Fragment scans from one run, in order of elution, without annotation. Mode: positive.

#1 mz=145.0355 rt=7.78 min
62.9300	40
81.0151	45
84.9605	165
90.0203	67
97.0082	104
102.9709	46
120.9813	21
121.9666	206
122.0197	1000
145.0354	24

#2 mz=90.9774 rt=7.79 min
56.9657	1000
67.5107	247
76.5160	495
79.0188	38
85.5212	75
88.0239	121

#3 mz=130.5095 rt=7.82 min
77.9994	46
86.0072	27
87.0048	1000
88.0049	129
88.0239	50
96.0100	209
97.0102	169
97.0290	26
113.9642	153
115.9645	24

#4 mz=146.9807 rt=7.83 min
64.9281	52
97.0082	75
122.0198	89
123.0230	27
123.9648	277
124.0153	1000
125.0186	20
142.0258	244

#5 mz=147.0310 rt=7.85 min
64.9281	54
88.9532	23
92.0186	21
97.0083	79
122.0195	90
123.0231	29
123.9646	296
124.0152	1000
125.0186	22
142.0256	240
147.0312	45

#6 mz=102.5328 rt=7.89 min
56.9657	1000
61.0405	55
79.0186	262
88.0238	423
97.0288	61

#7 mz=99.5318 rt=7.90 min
56.9657	314
57.0456	1000
58.0297	46
59.9460	35
82.0292	37
87.0049	42

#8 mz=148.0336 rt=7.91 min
56.9658	50
64.9280	85
97.0080	81
105.0340	255
106.9143	38
107.9509	47
120.0815	65
123.9647	853
124.0152	1000
125.9608	65
142.0257	246

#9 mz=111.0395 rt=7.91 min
56.9657	202
72.9379	55
77.9995	25
79.0185	120
85.9871	22
86.0187	52
87.0047	1000
88.0238	128
89.0025	27
96.0099	346
97.0102	37
108.9588	23

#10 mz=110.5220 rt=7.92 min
56.9657	109
72.9378	53
79.0184	51
87.0047	1000
88.0047	23
88.0239	99
96.0099	344
97.0103	26
108.9586	20

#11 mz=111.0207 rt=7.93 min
56.9657	180
69.0707	22
72.9378	29
79.0186	73
87.0047	1000
88.0050	65
88.0237	110
96.0100	262
97.0099	90
98.0081	28

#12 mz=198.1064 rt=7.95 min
56.9655	19
105.0340	117
110.0716	13
125.0029	6
126.9551	6
138.0663	262
139.0696	6
144.9658	6
150.0081	30
151.0105	8
152.0026	13
168.0179	27
170.0134	6
198.1066	1000

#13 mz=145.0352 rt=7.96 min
62.9299	58
81.0151	43
84.9604	103
90.0203	62
97.0082	80
102.9707	28
121.9665	259
122.0196	1000

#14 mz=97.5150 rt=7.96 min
52.9256	21
56.0504	529
56.9657	1000
57.0454	44
70.0657	24
72.9377	87
87.0046	487
90.9486	30
96.0098	119

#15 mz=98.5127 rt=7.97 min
56.9657	807
57.0456	1000
58.0295	48
72.9379	41
79.0186	42
87.0047	335
88.0236	115
96.0100	137

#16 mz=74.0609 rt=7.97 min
51.7737	11
56.0504	475
57.0343	54
58.0295	16
63.4733	13
72.3400	14
74.0608	1000

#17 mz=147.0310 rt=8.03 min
64.9281	61
92.0188	28
97.0084	64
122.0195	90
123.0230	34
123.9648	324
124.0153	1000
142.0257	264
147.0312	40

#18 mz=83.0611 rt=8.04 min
51.7640	132
56.0503	732
64.1009	114
71.0300	255
75.6835	125
83.0611	1000

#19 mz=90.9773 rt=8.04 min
56.6442	31
56.9657	1000
58.5055	60
62.8533	30
67.3647	39
67.5107	410
76.5159	559
85.5212	55
88.0236	47

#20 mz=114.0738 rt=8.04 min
62.0246	28
71.0299	1000
72.9379	62
73.0476	36
80.0351	490
90.9483	46
91.0580	155
100.0250	25

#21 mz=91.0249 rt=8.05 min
56.9657	1000
72.0816	36
79.0185	83
88.0239	119

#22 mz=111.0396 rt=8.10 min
56.9657	162
72.9379	87
79.0187	69
86.0188	36
87.0047	1000
88.0049	20
88.0239	150
96.0100	314
97.0102	100
97.0291	26

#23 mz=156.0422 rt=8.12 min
56.9657	430
72.9379	840
74.0973	53
90.9484	492
97.9920	78
108.9587	161
113.9641	1000
114.9673	28
115.9645	177
130.0634	58
131.9745	995
132.9766	79
133.9746	102
156.0422	312

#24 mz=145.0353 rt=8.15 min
62.9299	60
81.0149	64
84.9604	127
90.0202	88
97.0082	96
102.9707	32
121.9665	236
122.0196	1000
145.0356	28

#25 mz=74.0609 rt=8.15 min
56.0504	412
57.0344	60
58.0296	25
74.0608	1000

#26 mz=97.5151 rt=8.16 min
56.0504	572
56.9657	1000
57.0458	36
72.9378	45
87.0048	334
96.0096	83

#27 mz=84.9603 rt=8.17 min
56.0504	1000
56.9657	548
68.0252	129
84.9604	188

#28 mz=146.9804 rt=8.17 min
64.9281	84
92.0188	29
97.0081	73
122.0196	82
123.0231	35
123.9647	341
124.0153	1000
142.0257	232

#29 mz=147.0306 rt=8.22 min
56.9655	30
64.9279	76
97.0078	76
122.0195	71
123.9644	360
124.0150	1000
142.0254	254
147.0309	46

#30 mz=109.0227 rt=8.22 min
72.9377	40
77.9992	36
86.0069	79
87.0045	1000
90.9481	24
95.0122	26
96.0097	296

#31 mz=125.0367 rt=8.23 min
56.9656	374
60.9584	591
72.0096	61
81.0148	709
84.0449	26
84.9602	636
90.0201	1000
91.0151	24
99.0251	95
102.0209	117
102.9705	152
120.9810	78

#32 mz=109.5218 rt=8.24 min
72.9375	33
77.9990	38
86.0068	43
87.0045	1000
96.0096	308

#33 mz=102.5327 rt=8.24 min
56.9655	1000
60.0451	21
61.0404	106
70.0130	20
79.0184	260
88.0236	458
97.0288	78

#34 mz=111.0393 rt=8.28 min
56.9656	147
72.9378	28
77.0136	22
79.0185	33
86.0185	24
87.0045	1000
88.0047	78
88.0238	126
96.0097	455
97.0100	99
97.0284	29
108.9587	26

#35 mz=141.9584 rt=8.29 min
56.9656	192
70.0131	76
79.0184	736
88.0236	1000
97.0288	83
120.0237	27

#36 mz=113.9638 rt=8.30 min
62.0243	30
71.0297	1000
72.9377	64
80.0349	507
89.0401	24
90.9482	55
91.0578	39
100.0246	27

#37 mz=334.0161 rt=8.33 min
102.0553	39
132.0445	65
178.0170	64
180.0327	72
188.0700	112
196.0279	129
198.0438	110
206.0119	125
224.0226	1000
225.0262	62
242.0332	418
269.9737	40
287.9844	504
305.9950	415

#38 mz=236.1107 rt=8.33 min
91.0546	40
132.0774	51
149.9618	45
162.1096	57
172.0733	43
172.9520	162
190.1050	769
190.9631	172
190.9874	60
191.0901	50
191.1092	62
211.9406	121
212.0491	40
214.0453	1000

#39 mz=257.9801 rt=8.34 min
62.9825	966
125.9359	770
126.9438	44
140.0686	70
155.0341	161
166.0237	245
184.0346	57
193.9904	38
194.0188	1000
257.9804	66

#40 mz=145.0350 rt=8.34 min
62.9298	66
67.0550	33
69.0705	38
81.0149	59
84.9602	111
90.0201	106
97.0079	98
102.9706	27
109.1014	31
121.9663	330
122.0193	1000
123.0231	20
145.0352	30

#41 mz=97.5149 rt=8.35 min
56.0502	825
56.9656	1000
86.0069	52
87.0044	324
90.9482	39
96.0095	80

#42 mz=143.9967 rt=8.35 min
56.9655	229
62.9298	24
70.0131	68
79.0184	852
81.0148	21
84.9602	104
88.0236	1000
90.0199	31
97.0079	32
97.0287	79
102.9705	27
121.9662	117
122.0193	313

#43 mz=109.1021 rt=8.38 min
67.0553	31
72.9382	39
77.9996	40
86.0073	60
87.0050	1000
90.9486	22
95.0126	20
96.0102	286
109.1019	32

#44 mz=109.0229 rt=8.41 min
67.0553	66
72.9380	38
77.9996	46
81.0707	25
86.0073	93
87.0049	1000
95.0125	30
96.0102	313

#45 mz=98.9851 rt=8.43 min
56.9658	232
57.0458	548
87.0047	34
98.9850	1000

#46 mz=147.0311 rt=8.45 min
64.9281	89
92.0188	31
97.0083	68
105.0705	32
119.0858	28
122.0195	79
123.0230	31
123.9648	437
124.0153	1000
125.0189	21
142.0257	233
147.0310	48

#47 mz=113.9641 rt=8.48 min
62.0245	40
71.0299	1000
72.9379	54
80.0352	458
90.9484	26

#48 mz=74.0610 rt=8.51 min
56.0504	464
57.0344	39
58.0298	16
74.0609	1000

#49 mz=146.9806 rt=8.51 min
64.9280	84
84.0451	34
97.0080	65
106.0655	28
122.0193	65
123.9645	400
124.0150	1000
142.0254	246

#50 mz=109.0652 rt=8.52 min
72.9377	39
77.9993	33
86.0070	63
87.0045	1000
95.0123	27
96.0098	344
109.0652	49

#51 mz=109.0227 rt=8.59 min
72.9377	37
77.9991	33
86.0068	88
87.0045	1000
96.0097	314

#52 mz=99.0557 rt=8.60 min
50.8997	58
56.9655	510
57.0455	787
87.0044	78
99.0557	1000

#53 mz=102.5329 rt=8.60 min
56.9656	1000
61.0404	95
79.0184	191
88.0236	437
97.0292	27

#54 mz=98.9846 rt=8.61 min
56.9656	295
57.0456	554
98.9846	1000

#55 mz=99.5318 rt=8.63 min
56.9656	304
57.0456	1000
58.0295	83

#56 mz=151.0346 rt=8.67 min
87.0044	1000
88.0046	370
88.0235	152
96.0096	293
97.0100	673
97.0289	163
100.0245	141
111.0208	919
113.9639	123
118.0352	136
122.0195	110
128.0194	323
131.9743	151
146.0295	142

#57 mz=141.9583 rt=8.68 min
56.9656	203
70.0131	71
79.0184	785
88.0236	1000
97.0288	92

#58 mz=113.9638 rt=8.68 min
62.0244	31
71.0297	1000
72.9377	47
80.0349	498
90.9482	40
100.0248	29

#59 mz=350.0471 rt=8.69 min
181.0166	165
199.0273	659
200.0308	30
201.0434	39
217.0379	202
226.9664	33
244.9778	115
262.9890	884
263.9922	53
280.9996	1000
282.0027	64
286.0048	45
299.0102	76
304.0157	46

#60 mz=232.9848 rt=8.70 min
125.9357	116
153.0284	1000
154.0308	31
232.9849	296

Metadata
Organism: Equus caballus
Run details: material: blood plasma; method: dd-MS2 acquisition; health: equine metabolic syndrome
Dataset: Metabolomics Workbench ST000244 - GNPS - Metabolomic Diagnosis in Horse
